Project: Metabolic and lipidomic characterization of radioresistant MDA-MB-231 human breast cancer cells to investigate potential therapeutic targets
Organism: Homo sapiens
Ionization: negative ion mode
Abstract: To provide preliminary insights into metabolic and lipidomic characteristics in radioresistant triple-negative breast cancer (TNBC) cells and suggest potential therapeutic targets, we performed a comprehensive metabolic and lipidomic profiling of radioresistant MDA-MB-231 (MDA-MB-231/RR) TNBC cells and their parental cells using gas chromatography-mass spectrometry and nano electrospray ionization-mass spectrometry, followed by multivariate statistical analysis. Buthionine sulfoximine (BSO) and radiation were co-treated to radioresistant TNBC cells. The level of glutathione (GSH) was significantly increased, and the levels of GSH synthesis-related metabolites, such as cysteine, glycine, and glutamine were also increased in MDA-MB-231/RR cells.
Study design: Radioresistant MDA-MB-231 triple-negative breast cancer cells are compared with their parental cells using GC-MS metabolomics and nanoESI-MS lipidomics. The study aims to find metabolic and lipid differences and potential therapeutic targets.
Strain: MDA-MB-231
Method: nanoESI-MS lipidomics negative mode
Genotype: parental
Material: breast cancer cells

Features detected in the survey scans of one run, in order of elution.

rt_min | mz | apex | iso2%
0.22 | 1014.0 | 2.3e3 | -
0.22 | 508.6 | 3.8e3 | -
0.22 | 540.2 | 3.4e3 | -
0.22 | 719.0 | 3.0e3 | -
0.22 | 607.5 | 2.9e3 | -
0.23 | 539.1 | 5.3e3 | -
0.23 | 616.3 | 4.8e3 | -
0.23 | 614.2 | 4.3e3 | -
0.23 | 594.8 | 4.1e3 | -
0.23 | 617.1 | 3.6e3 | -
0.23 | 1064.3 | 2.8e3 | -
0.23 | 809.1 | 3.4e3 | -
0.23 | 811.1 | 2.8e3 | -
0.23 | 793.5 | 2.7e3 | -
0.23 | 606.3 | 3.2e3 | -
0.23 | 618.1 | 2.7e3 | -
0.23 | 646.1 | 2.3e3 | -
0.23 | 596.4 | 5.4e3 | -
0.23 | 784.0 | 4.0e3 | -
0.23 | 558.2 | 3.5e3 | -
0.23 | 600.1 | 2.6e3 | -
0.23 | 811.5 | 2.5e3 | -
0.23 | 567.1 | 4.4e3 | -
0.23 | 888.6 | 4.1e3 | -
0.23 | 805.5 | 3.7e3 | -
0.23 | 550.1 | 3.7e3 | -
0.23 | 819.4 | 3.2e3 | -
0.23 | 626.2 | 3.2e3 | -
0.23 | 749.6 | 2.9e3 | -
0.24 | 611.5 | 4.8e3 | -
0.24 | 758.3 | 4.2e3 | -
0.24 | 719.5 | 3.6e3 | -
0.24 | 559.7 | 3.5e3 | -
0.24 | 1064.2 | 3.0e3 | -
0.24 | 600.2 | 2.8e3 | -
0.24 | 863.4 | 4.9e3 | -
0.24 | 805.4 | 3.6e3 | -
0.24 | 774.4 | 2.8e3 | -
0.24 | 1063.7 | 2.8e3 | -
0.24 | 642.2 | 2.7e3 | -
